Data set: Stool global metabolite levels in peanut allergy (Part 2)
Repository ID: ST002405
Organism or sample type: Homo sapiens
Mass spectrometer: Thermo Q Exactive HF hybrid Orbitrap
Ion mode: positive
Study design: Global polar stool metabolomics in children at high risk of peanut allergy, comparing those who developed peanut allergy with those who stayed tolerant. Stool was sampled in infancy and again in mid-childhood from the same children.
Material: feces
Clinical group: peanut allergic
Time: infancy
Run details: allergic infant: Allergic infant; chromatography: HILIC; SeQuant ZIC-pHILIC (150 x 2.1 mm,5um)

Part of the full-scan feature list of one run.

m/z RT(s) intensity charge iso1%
239.1493 213 7.4e5 - -
898.5698 213 6.8e5 1 62
266.1390 213 6.4e5 - -
832.5919 213 6.2e5 1 45
302.1963 213 5.2e5 - -
468.2480 213 5.1e5 - -
321.1462 213 3.9e5 - -
353.2492 213 3.8e5 - -
834.6056 213 3.6e5 1 54
391.2828 213 3.5e5 - -
356.2652 213 3.3e5 - -
180.0659 213 3.0e5 - -
379.2214 213 2.7e5 - -
304.1745 213 2.2e5 - -
440.2988 213 2.1e5 - -
414.2045 213 2.0e5 - -
303.1340 213 1.9e5 - -
415.1854 213 1.9e5 - -
293.2103 213 1.9e5 - -
389.2060 213 1.7e5 - -
290.1431 213 1.7e5 - -
402.2360 213 1.6e5 - -
362.2523 213 1.6e5 - -
408.3096 213 1.6e5 - -
402.2313 213 1.6e5 - -
414.2004 213 1.5e5 - -
300.1248 213 1.5e5 - -
292.2126 213 1.5e5 - -
305.1496 213 1.4e5 - -
547.3062 213 1.3e5 - -
368.2171 213 1.3e5 - -
142.1232 213 1.2e5 - -
166.0867 215 8.3e5 - -
409.2324 215 5.0e5 1 27
163.0394 215 3.5e5 - -
309.1801 215 3.4e5 - -
817.5816 215 3.2e5 1 60
321.1434 215 2.7e5 - -
610.3309 215 2.6e5 - -
391.2866 215 2.4e5 - -
